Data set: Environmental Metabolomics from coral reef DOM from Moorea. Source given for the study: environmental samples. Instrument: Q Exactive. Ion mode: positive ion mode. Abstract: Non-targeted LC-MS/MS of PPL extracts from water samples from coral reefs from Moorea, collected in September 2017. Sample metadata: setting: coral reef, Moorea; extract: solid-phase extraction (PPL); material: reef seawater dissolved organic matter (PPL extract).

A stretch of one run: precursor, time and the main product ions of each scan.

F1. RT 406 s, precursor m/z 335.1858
strong (>30%): 335.1852 317.1758 229.1231 317.1396 271.1700 215.1074 107.0858 159.1170 289.1440 243.1375
medium (5-30%): 157.1015 119.0856 187.1122 109.0652 121.1015 145.1017 93.0702 289.1800 299.1646 171.1169 271.1341 257.1537

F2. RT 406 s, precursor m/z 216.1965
strong (>30%): 163.1486 83.0859 181.1591 97.1015 81.0703 107.0858
medium (5-30%): 121.1015 198.1857 95.0858 125.0964 97.0651 111.0807 93.0701 135.1171 109.1015 142.1230 123.1171 216.1962 100.1123 139.1120 100.0760 114.0916

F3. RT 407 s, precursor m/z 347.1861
strong (>30%): 347.1863 329.1756 311.1639 283.1699
medium (5-30%): 111.0443 301.1805 157.1013 119.0859 159.1174 301.1451 315.1312 329.1398 287.1299 255.1387 107.0857 105.0701 135.0806 185.1330 171.1170 145.1014 81.0702 185.0964

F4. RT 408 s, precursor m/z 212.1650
strong (>30%): 149.1329 81.0703 93.0702 159.1173 195.1386 107.0858 135.1171
medium (5-30%): 95.0858 177.1279 79.0546 121.1015 83.0859 212.1654 133.1015 97.0651 131.0858 91.0545 111.0806 117.0702 99.0808 105.0702 194.1542

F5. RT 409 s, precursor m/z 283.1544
strong (>30%): 181.0865 223.1332 265.1435 107.0858 113.0599 205.1228 283.1539 181.1222 247.1328 125.0965 123.0808 163.1123 225.1125
medium (5-30%): 111.0807 177.1280 165.0916 207.1020 159.1170 153.0914 119.0859 145.1015 161.0965

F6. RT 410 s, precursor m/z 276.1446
strong (>30%): 155.0706 259.1180
medium (5-30%): 87.0443 173.0812 276.1441 241.1075

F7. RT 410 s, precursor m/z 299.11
strong (>30%): 299.1098
medium (5-30%): 221.1170 189.0917 207.1017 119.0859 133.1015 203.1072 161.0965 121.1014 81.0702 147.0808 175.1122 107.0857 249.1126 109.0651 143.0858 95.0857 267.1223 135.0808 105.0702 93.0703 179.1071

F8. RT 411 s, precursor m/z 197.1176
strong (>30%): 105.0702 133.0651 165.0914
medium (5-30%): 137.0964 197.1173 91.0544 123.0807 79.0546 109.0650 93.0701 119.0858 137.0602 107.0494 179.1070 107.0857
weak (<5%): 95.0858 115.0546 147.0807 109.1015 121.0651 75.0444 135.0807

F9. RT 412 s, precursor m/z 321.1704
strong (>30%): 321.1697 303.1593 123.0806 285.1487 137.0963 243.1385 201.1276 261.1483 257.1543
medium (5-30%): 275.1642 119.0858 95.0858 159.1171 145.1014 161.0966 133.1016 173.0966 93.0699 107.0857 197.1327 173.1327 171.1169

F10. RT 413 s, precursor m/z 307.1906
strong (>30%): 307.1906 151.0758 289.1804 99.0807 119.0858 187.1122 159.1173 107.0858 289.1443 201.1276 99.0443 85.0651 173.0963 261.1494 271.1693 95.0858 145.1014 161.0965 229.1227 133.1016 171.1171 121.1014

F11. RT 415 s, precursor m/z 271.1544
strong (>30%): 221.1179 193.1227 133.1015 119.0860 179.1069 85.0651 253.1433 169.0864 81.0703 95.0857 175.1122 161.0968 107.0857 109.0652 105.0702 179.0707 109.1014 137.0598 93.0701 123.0806 147.1171 151.0755

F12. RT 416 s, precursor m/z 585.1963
strong (>30%): 567.1848 232.0431 257.0747
medium (5-30%): 184.0430 84.0446 231.0594 183.0589 456.1528 542.1524 285.0701 484.1451 439.1250 413.1117 539.1907
weak (<5%): 226.1014 110.0604 549.1727 482.1348 342.1287 283.1240 214.0329 385.1338

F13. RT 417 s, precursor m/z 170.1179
strong (>30%): 86.0967 128.1073
medium (5-30%): 170.1181 114.0917

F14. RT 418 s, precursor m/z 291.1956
strong (>30%): 119.0858 291.1958 273.1853 171.1172 157.1015 197.1328
medium (5-30%): 255.1748 187.1485 145.1015 227.1800 85.0650 185.1330 105.0702 121.1014 143.0859 107.0858 131.0858 95.0856 133.1014 159.1173 273.1495 161.0966

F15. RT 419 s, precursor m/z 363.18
strong (>30%): 363.1798 345.1704 115.0756 299.1647
medium (5-30%): 81.0702 257.1541 317.1754 107.0857 145.1011 327.1595 281.1544 121.1012 161.0964 163.1121 93.0701 285.1493 109.1014 119.0857 105.0703 95.0857 157.1015 271.1690

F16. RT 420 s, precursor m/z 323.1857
strong (>30%): 323.1859 209.0813 305.1752
medium (5-30%): 247.1336 274.0872 249.1127 265.1437 107.0858 207.1016 119.0859 217.1231 245.1172 287.1648 157.1017 109.0651 105.0702 163.0759 305.1392 171.1172 81.0702 259.1336 159.1175

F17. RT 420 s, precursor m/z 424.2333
strong (>30%): 96.0810 407.1653 371.1864 389.1543 389.2022 95.0494 361.1650 375.1424 343.1563 79.0545 109.0652 343.1868 119.0859 107.0859 347.1491 97.0650 329.1390 93.0700 81.0703 95.0857 407.2101 201.1278

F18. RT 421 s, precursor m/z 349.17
strong (>30%): 285.1234 257.1287 317.1498
medium (5-30%): 229.1340 243.1132
weak (<5%): 212.1073 240.1022

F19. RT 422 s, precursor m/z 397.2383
strong (>30%): 397.2386
medium (5-30%): 171.1170 199.1120 145.1015 151.0757 119.0856 159.0809 133.1013 165.0913 161.0968 217.1229 105.0701 121.1014 159.1171 135.0806 109.0650 81.0702 189.1276 147.0806 131.0860 143.0857 93.0702

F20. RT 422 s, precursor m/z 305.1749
strong (>30%): 183.1172 135.0807 157.1015 109.0650 241.1592 199.1484 201.1278 107.0857 137.0964 159.1172 305.1748 197.1328 119.0858 223.1489 259.1696 105.0701 143.0858 171.1171 115.0756 93.0701 287.1645 123.0807

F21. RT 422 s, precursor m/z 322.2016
strong (>30%): 322.2021 115.0756
medium (5-30%): 304.1913 121.0650 87.0443 101.0599 258.1851 83.0494 124.0758 117.0701 133.0864 220.1337 154.1230 155.0707
weak (<5%): 219.1227 173.1326 286.1811 169.0866 105.0376 138.0916 304.1591 290.1407

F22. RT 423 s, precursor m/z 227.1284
strong (>30%): 149.0965 195.1020 151.1121 213.1126 177.0914 167.1071 111.0443
medium (5-30%): 121.1014 131.0858 133.1014 93.0701 107.0858 125.0600 95.0858 105.0702 81.0702 135.0807
weak (<5%): 109.1013 100.1123 79.0545 91.0544 139.1121

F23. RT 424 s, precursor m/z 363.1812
strong (>30%): 363.1806 345.1704
medium (5-30%): 299.1653 130.0866 95.0857 327.1595 331.1153 317.1763 81.0701 125.0599 257.1535 299.1035 285.1489 197.1330 119.0859 271.1684 135.0806 107.0859 97.0650 133.1015 105.0702 271.1339

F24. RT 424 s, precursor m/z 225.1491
strong (>30%): 109.1014
medium (5-30%): 225.1488 149.0965 147.1172 207.1384 121.1014 189.1278 107.0858 165.1277 95.0857 119.0857 85.0651 131.0858 99.0442 161.1328 105.0701 93.0701 113.0599 81.0702 123.0806
weak (<5%): 171.1171 127.1120

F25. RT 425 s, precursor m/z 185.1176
strong (>30%): 97.1014 125.0964 83.0858 107.0857
medium (5-30%): 79.0546 81.0702 93.0701 135.0807 84.9599 111.0807 83.0494 153.0913
weak (<5%): 109.1015 91.0545 117.0700

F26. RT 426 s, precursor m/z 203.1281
strong (>30%): 125.0964 97.1014 107.0857
medium (5-30%): 203.1297 83.0858 135.0806 153.0913 79.0546 93.0701 81.0702 157.1225 157.1018
weak (<5%): 171.1020 143.0858 111.0807

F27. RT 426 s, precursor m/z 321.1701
strong (>30%): 321.1693 303.1595
medium (5-30%): 243.1381 133.1014 107.0858 275.1649 257.1544 93.0701 145.1015 95.0858 81.0702 159.1172 119.0857 121.1014 285.1492 105.0702 173.0963 109.0651 171.1174 131.0858 157.1014 201.1279

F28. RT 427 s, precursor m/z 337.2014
strong (>30%): 337.2012 235.1333 151.0758 97.0287
medium (5-30%): 319.1542 189.1279 207.1383 217.1230 119.0859 161.0964 319.1912 273.1489 301.1437 259.1333 133.1014 231.1387 81.0703 95.0858 121.1015 145.1016 107.0857 305.1752

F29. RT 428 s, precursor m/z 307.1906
strong (>30%): 151.0757 207.1385
medium (5-30%): 307.1905 189.1278 123.0807 289.1801 109.0651 119.0859 187.1122 145.1015 95.0858 247.1332 229.1231
weak (<5%): 271.1698 107.0858 173.0963 249.1490 133.1014 213.1280 231.1381 127.0755 81.0703

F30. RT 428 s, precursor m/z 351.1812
strong (>30%): 101.0600 351.1800
medium (5-30%): 333.1698 119.0859 287.1644 273.1493 107.0857 133.1016 145.1017 315.2420 171.1174 315.1596 157.1019 159.1171 95.0859 231.1387 149.0966 162.0556 199.1121 93.0701 121.1015 161.0967

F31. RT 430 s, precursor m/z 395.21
strong (>30%): 107.0859 395.2065 119.0858 317.1756 109.0651 271.1337 147.0806 229.1229 133.1015 157.1017 299.1280 95.0494 159.1174 123.0808 317.1385 145.1013 173.0968 93.0700 161.0965 95.0858 109.1016 299.1643

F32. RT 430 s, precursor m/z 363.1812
strong (>30%): 363.1815 345.1715 299.1647 317.1759
medium (5-30%): 95.0859 119.0858 81.0704 285.1496 257.1545 107.0858 109.0651 145.1015 121.1015 327.1598 157.1016 93.0702 225.1281 105.0702 109.1015 161.0965 173.0965 281.1543

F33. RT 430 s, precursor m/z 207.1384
strong (>30%): 207.1384 151.0758 189.1279 147.1172 165.1278 149.0966 109.1015 119.0858 107.0858 123.0807
medium (5-30%): 161.1330 105.0702 121.1015 147.0809 133.1013 93.0701 109.0650 179.1434 161.0964 85.0287 99.0443 123.1172

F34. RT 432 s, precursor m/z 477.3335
strong (>30%): 477.3379 459.3228
medium (5-30%): 93.0702 109.0651 107.0859 161.0961 81.0702 99.0443 441.3126 119.0857 95.0493 171.1177 95.0857 105.0702 121.0651 145.1014 131.0858 123.0806 133.1014 149.0967 173.0969 85.0650

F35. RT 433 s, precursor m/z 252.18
strong (>30%): 252.1766 149.0601 220.1339
medium (5-30%): 179.0706
weak (<5%): 121.0652

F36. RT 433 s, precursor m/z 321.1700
strong (>30%): 321.1697 303.1595 107.0858 119.0858 257.1544 275.1649 243.1386
medium (5-30%): 133.1016 109.0650 229.1227 105.0702 95.0859 159.1173 201.1275 187.1120 121.1015 145.1014 93.0702 81.0702 157.1017 285.1488 91.0545

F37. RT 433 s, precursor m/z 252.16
strong (>30%): 149.0601 220.1338
medium (5-30%): 179.0706
weak (<5%): 178.1228 75.0444

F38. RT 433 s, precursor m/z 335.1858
strong (>30%): 335.1848 317.1754 119.0858 107.0858
medium (5-30%): 257.1540 93.0701 159.1172 243.1383 299.1643 271.1696 145.1014 171.1174 133.1015 81.0702 157.1018 95.0857 121.1013 109.0650 229.1227 215.1079 303.1593 289.1801

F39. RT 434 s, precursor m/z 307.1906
strong (>30%): 307.1903 289.1802 99.0443 107.0857 229.1227 289.1443 247.1334 133.1014 145.1015 95.0857 119.0858 159.1172 101.0599 187.1121 271.1699 161.0964 109.0649 179.1072 81.0702 201.1278 85.0651 153.0911

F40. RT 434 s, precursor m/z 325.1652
strong (>30%): 307.1545 247.1331 119.0859 101.0599 325.1630 187.1121 109.0651 121.1017 81.0703 275.1280 107.0859 95.0858 133.1014 85.0652 229.1228 93.0701 211.9670 135.0807 201.1278 261.1496 159.1173 145.1018

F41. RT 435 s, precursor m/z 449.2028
strong (>30%): 155.0707 107.0861 87.0444 81.0702 105.0700 121.1016 135.0811 159.1178 85.0651 109.0649 171.1173 157.1019 145.1013 95.0494 119.0859 161.0964 93.0701 109.1015 353.1753 133.1015 165.0914 447.3484

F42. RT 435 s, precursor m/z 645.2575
strong (>30%): 609.2358 581.2410 627.2468 599.2508
medium (5-30%): 553.2478 297.1236 571.2569 542.1928 269.0925 549.2181 582.2296 554.2296 507.2034 514.1962 526.2342 269.1285
weak (<5%): 521.2153 298.1312 257.1277 543.2585 577.2087 486.2016

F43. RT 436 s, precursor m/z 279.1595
strong (>30%): 279.1572 261.1491 219.1384
medium (5-30%): 173.1331 159.1172 145.1015 107.0857 219.1026 201.1281 119.0857 135.0807 187.1120 233.1539 81.0702 109.0651 121.1015 131.0858 173.0965 159.0811 247.1337 105.0701 93.0701

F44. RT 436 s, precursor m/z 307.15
strong (>30%): 307.1532 289.1801 107.0857 153.0914 99.0442 119.0858 135.0807 95.0858 145.1016 159.1173 229.1229 111.0806 133.1015
medium (5-30%): 289.1444 187.1123 95.0493 201.1276 109.0651 93.0701 247.1329 125.0962 81.0702

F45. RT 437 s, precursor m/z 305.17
strong (>30%): 263.1645 287.1645 245.1538 119.0858 161.1327 171.1173 157.1017 109.0651 145.1016 107.0858 259.1695 185.1330 159.1172 105.0703 227.1436 121.1016 199.1121 287.1282 95.0859 135.0807 121.0651 161.0964

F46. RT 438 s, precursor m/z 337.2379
strong (>30%): 337.2379 235.1333
medium (5-30%): 151.0758 319.2276 319.1534 97.0286 101.0599 119.0857 259.1324 107.0858 189.1280 217.1233 157.1015 121.1014 133.1015 171.1172 81.0702 231.1387 109.0650 307.1521 273.1488 105.0703

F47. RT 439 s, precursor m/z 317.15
strong (>30%): 229.1343 289.1549 257.1293 271.1446 299.1383
medium (5-30%): 255.1504 152.0710 81.0702 107.0857 95.0858
weak (<5%): 119.0859 157.1017 121.1014 145.1016 161.1080 105.0699 109.1014 133.1015 93.0700 134.0603 169.1018 299.1652

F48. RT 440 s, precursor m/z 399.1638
strong (>30%): 399.1638
medium (5-30%): 93.0703 107.0858 313.2571 119.0859 135.0806 109.0651 81.0702 239.2207 133.1015 105.0700 121.1016 364.1866 165.0914 145.1020 95.0497 303.1592 85.0651 109.1013 143.0856 95.0856 111.0441

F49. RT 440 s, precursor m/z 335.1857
strong (>30%): 335.1854 317.1757 107.0858
medium (5-30%): 119.0857 173.0965 271.1696 299.1646 243.1389 145.1014 257.1544 157.1015 133.1015 171.1172 317.1390 95.0857 317.2123 109.1016 93.0701 187.1125 149.0964 289.1444 121.1014

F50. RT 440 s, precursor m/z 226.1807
strong (>30%): 226.1806 180.1750 163.1485 81.0702
medium (5-30%): 83.0858 95.0857 107.0857 121.1014 97.1014 181.1590 93.0701 208.1700 173.1328 198.1856 124.1123 111.0806 97.0650 79.0545 138.1279 100.0758 131.0857 114.0915

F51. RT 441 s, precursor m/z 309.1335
strong (>30%): 231.1021 291.1232 217.0867 197.0812 309.1321 263.1279 199.0760 231.1375 259.0963 203.1070 109.0651 291.1596 189.0914 195.1018 145.1015 95.0857 277.1438 107.0857 119.0857 249.1116 217.1219 81.0702

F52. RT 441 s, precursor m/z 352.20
strong (>30%): 112.1123
medium (5-30%): 238.2170 335.1870 317.1758 335.1493 317.1390 246.1494 334.2040
weak (<5%): 271.1696 299.1651 289.1447 113.0600 289.1806 119.0859 107.0858 303.1235 81.0703 95.0857 171.1169 320.1874 93.0700 229.1237

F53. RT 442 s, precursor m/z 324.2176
strong (>30%): 271.1696 185.1329 119.0858 243.1749 225.1643 137.0964 289.1797 85.0651
medium (5-30%): 157.1016 135.0807 169.1015 231.1386 145.1015 261.1853 187.1484 95.0858 171.1172 159.1171 153.0914 93.0701 183.1172 253.1591

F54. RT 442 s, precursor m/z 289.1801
strong (>30%): 271.1696 289.1805 119.0858 185.1329 137.0964 225.1643 243.1749 98.9844 95.0857 169.1016 157.1015 145.1014 125.0002
medium (5-30%): 231.1387 159.1172 105.0701 183.1174 143.0857 81.0702 171.1172 201.1276 93.0701

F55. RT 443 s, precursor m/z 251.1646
strong (>30%): 219.1385 173.1329 109.1014 251.1641
medium (5-30%): 145.1015 191.1434 177.1278 233.1544 131.0858 191.1071 133.1014 205.1227 119.0858 95.0858 107.0856 159.1173 121.1016 93.0701 105.0701 173.0970 233.1182 149.0965

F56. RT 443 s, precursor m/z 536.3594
strong (>30%): 536.3595 110.0967
medium (5-30%): 518.3492 448.3435 430.3327
weak (<5%): 93.0701 500.3396 109.0650 81.0703 119.0855 135.0803 107.0859 95.0858 105.0701 81.0338 100.1124

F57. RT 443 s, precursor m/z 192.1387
strong (>30%): 192.1386 119.0494
medium (5-30%): 100.0759
weak (<5%): 91.0544

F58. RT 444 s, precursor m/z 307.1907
strong (>30%): 307.1900 289.1799 119.0858 229.1231 121.1014 289.1437 247.1330 107.0857 145.1017 271.1696 159.1172 173.1330 187.1120 99.0443 93.0701 261.1490 201.1280 109.0649 185.1331 151.0757 135.0807 173.0965

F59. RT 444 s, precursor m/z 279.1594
strong (>30%): 279.1592
medium (5-30%): 237.1490 153.0549 261.1492 219.1384 201.1280 187.1124 145.1013 159.1170 159.0809 119.0858 173.0966 173.1328 135.0807 105.0700 233.1543 133.1013 101.0599 107.0858 219.1025 161.0965 187.0951

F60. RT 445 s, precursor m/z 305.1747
strong (>30%): 305.1745 287.1645 201.1279 119.0857 245.1523 171.1172 157.1016 107.0856 259.1690
medium (5-30%): 161.0965 199.1124 229.1229 145.1015 105.0701 95.0858 159.1171 269.1541 173.1329 185.0964 185.1331 227.1434 133.1015
